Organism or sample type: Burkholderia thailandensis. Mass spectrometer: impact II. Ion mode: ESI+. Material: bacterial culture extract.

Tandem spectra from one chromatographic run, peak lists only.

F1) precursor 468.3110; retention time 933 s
468.310:48 301.199:21 300.196:100 228.103:5 200.071:5 186.092:8 176.070:5 173.083:15 172.075:7

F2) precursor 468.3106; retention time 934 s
468.310:44 301.199:20 300.196:100 200.070:5 186.092:5 184.075:5 173.083:12 172.076:7

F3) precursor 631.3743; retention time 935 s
631.371:12 301.199:18 300.195:100

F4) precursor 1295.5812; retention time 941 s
1295.583:49 978.939:8 978.439:16 977.937:23 977.436:26 661.294:7 660.289:32 659.286:100 637.304:4

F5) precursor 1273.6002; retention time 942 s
1273.601:45 639.311:7 638.308:33 637.304:100 581.242:13

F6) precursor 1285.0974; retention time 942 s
1285.094:23 1275.607:14 1274.603:36 1273.599:48 966.946:15 966.442:15 660.292:24 659.287:71 638.308:32 637.306:100

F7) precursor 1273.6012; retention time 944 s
1273.601:44 639.312:6 638.309:33 637.305:100 581.243:13

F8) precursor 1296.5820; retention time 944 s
1296.586:50 978.439:10 977.936:15 977.434:14 661.291:7 660.290:33 659.286:100

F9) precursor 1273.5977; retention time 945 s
1273.601:51 639.311:6 638.308:33 637.305:100 581.243:13

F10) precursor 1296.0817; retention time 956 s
1296.087:31 978.436:12 977.937:20 977.435:15 661.293:8 660.291:36 659.789:4 659.286:100

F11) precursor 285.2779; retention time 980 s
285.279:15 198.092:15 186.090:12 184.075:21 174.088:23 173.083:100 144.080:15

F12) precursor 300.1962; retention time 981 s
300.196:100 212.107:4 198.091:9 184.076:6 174.091:4 173.082:18 172.075:12 144.081:4 118.064:4

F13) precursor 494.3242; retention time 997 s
494.325:55 328.228:5 301.199:21 300.195:100 228.101:7 200.070:10 186.092:10 174.089:5 173.083:15 172.075:6

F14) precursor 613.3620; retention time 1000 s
613.363:5 314.175:6 301.199:14 300.195:100 216.066:13 188.070:6 170.060:6 146.059:6

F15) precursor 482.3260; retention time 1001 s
482.325:34 301.199:18 300.196:100 173.084:10 172.076:4

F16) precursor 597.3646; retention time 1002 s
597.367:9 301.198:18 300.196:100 299.188:12 256.170:9 187.063:10

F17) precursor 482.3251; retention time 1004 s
482.327:36 301.200:18 300.196:100 186.092:6 176.070:5 173.083:9 172.075:5

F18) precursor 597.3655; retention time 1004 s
597.367:10 301.199:16 300.195:100 299.187:12 256.170:8 187.062:9

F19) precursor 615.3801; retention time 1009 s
597.367:11 301.199:18 300.196:100 299.187:7

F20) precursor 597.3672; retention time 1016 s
597.367:11 301.199:16 300.196:100 299.187:12 256.169:7 187.063:10

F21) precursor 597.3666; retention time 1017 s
597.367:10 301.198:17 300.195:100 299.188:12 256.169:9 187.063:10

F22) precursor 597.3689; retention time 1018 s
597.367:10 301.199:17 300.196:100 299.187:11 256.170:8 187.063:8

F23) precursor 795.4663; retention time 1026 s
795.467:23 301.198:19 300.196:100

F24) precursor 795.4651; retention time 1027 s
795.468:18 301.200:17 300.196:100

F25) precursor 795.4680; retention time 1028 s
795.465:21 301.199:19 300.196:100

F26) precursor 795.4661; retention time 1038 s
795.466:20 301.199:19 300.195:100

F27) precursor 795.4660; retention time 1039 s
795.466:20 301.198:19 300.195:100

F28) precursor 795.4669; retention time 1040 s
795.467:15 301.199:19 300.195:100

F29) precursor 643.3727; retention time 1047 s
596.359:4 301.199:18 300.195:100 298.179:13 270.148:5

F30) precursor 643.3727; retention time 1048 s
596.360:4 301.199:18 300.195:100 298.180:12 297.172:4 270.148:5
